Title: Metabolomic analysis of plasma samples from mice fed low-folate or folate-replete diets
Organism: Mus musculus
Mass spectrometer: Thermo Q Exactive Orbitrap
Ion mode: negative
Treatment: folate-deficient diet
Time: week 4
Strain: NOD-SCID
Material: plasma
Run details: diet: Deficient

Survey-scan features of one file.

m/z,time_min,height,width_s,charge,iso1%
348.913,11.34,5.0e4,31,-,-
261.026,11.34,4.3e4,13,-,-
388.967,11.36,1.7e5,12,-,-
152.987,11.36,1.2e5,11,-,-
310.989,11.36,8.4e4,13,-,-
466.944,11.36,7.2e4,9,-,-
317.100,11.36,7.1e4,12,-,-
194.906,11.36,6.0e4,75,-,-
286.014,11.36,5.6e4,63,-,-
239.004,11.36,5.3e4,15,-,-
182.997,11.36,4.4e4,15,-,-
387.971,11.36,4.1e4,17,-,-
176.943,11.36,3.6e4,24,-,-
358.870,11.36,3.2e4,32,-,-
260.911,11.38,9.4e4,62,-,-
157.012,11.38,3.5e4,12,-,-
372.859,11.40,8.3e4,32,-,-
228.997,11.40,7.7e4,11,-,-
253.924,11.40,7.3e4,38,-,-
238.128,11.40,6.2e4,95,-,-
328.157,11.40,4.3e4,26,-,-
198.866,11.40,4.2e4,110,-,-
330.903,11.42,2.1e5,34,-,-
194.869,11.42,2.0e5,179,-,-
201.136,11.42,1.0e5,15,-,-
196.929,11.42,9.6e4,69,-,-
356.100,11.42,6.2e4,12,-,-
298.878,11.42,5.4e4,27,-,-
189.052,11.44,9.8e4,13,-,-
158.944,11.44,9.5e4,69,-,-
408.880,11.44,6.1e4,31,-,-
403.148,11.44,4.9e4,13,-,-
241.060,11.44,4.9e4,14,-,-
286.913,11.44,3.8e4,66,-,-
289.105,11.44,3.6e4,8,-,-
857.526,11.46,1.3e5,69,-,-
104.036,11.46,4.9e4,11,-,-
176.021,11.46,4.1e4,9,-,-
338.888,11.48,1.1e5,44,-,-
235.914,11.48,1.1e5,39,-,-
225.008,11.48,5.1e4,11,-,-
859.540,11.48,5.0e4,68,1,54
314.889,11.48,4.3e4,33,-,-
884.544,11.48,4.0e4,21,-,-
265.149,11.48,3.1e4,78,-,-
210.932,11.50,5.6e4,63,-,-
98.398,11.50,4.9e4,68,-,-
378.982,11.50,3.4e4,9,-,-
313.891,11.52,7.8e4,37,-,-
337.001,11.52,4.1e4,9,-,-
357.001,11.52,4.1e4,9,-,-
861.557,11.54,1.0e5,62,-,-
523.059,11.54,9.9e4,11,-,-
132.031,11.54,8.5e4,9,-,-
175.037,11.54,6.3e4,9,-,-
567.024,11.54,3.4e4,14,-,-
429.089,11.56,4.1e5,11,1,11
432.093,11.56,1.7e5,11,-,-
292.892,11.56,1.6e5,62,-,-
430.080,11.56,6.2e4,12,-,-
254.921,11.56,6.1e4,37,-,-
304.062,11.56,4.8e4,11,-,-
246.063,11.56,3.7e4,11,-,-
241.013,11.56,3.2e4,25,-,-
303.084,11.58,2.1e5,11,1,11
447.064,11.58,1.9e5,12,1,17
554.139,11.58,9.4e4,11,1,24
858.529,11.58,6.7e4,50,-,-
469.046,11.58,6.5e4,11,-,-
545.042,11.58,6.4e4,11,-,-
450.067,11.58,6.1e4,12,-,-
833.524,11.58,4.8e4,54,-,-
184.986,11.60,1.3e5,20,-,-
285.073,11.60,8.9e4,9,-,-
883.540,11.60,4.8e4,70,-,-
203.057,11.60,4.2e4,13,-,-
226.942,11.60,3.6e4,11,-,-
451.071,11.60,3.5e4,9,-,-
213.986,11.62,4.6e4,11,-,-
763.567,11.62,3.9e4,83,1,57
192.920,11.64,3.7e4,64,-,-
390.042,11.64,3.7e4,12,-,-
386.183,11.64,3.4e4,98,-,-
302.148,11.66,3.5e5,12,1,14
275.089,11.66,2.7e5,10,1,11
372.067,11.66,7.1e4,11,-,-
90.019,11.66,6.1e4,19,-,-
909.555,11.66,3.5e4,47,-,-
237.125,11.68,3.9e5,454,-,-
862.561,11.68,5.0e4,56,-,-
324.130,11.68,3.8e4,10,-,-
149.010,11.70,3.4e5,5,-,-
372.119,11.70,5.3e4,11,-,-
310.903,11.72,9.9e4,59,-,-
296.123,11.72,7.8e4,10,-,-
394.101,11.72,3.2e4,11,-,-
209.031,11.74,1.1e5,12,-,-
351.058,11.76,1.8e5,12,1,14
271.058,11.76,3.7e4,10,-,-
889.578,11.76,3.4e4,57,-,-
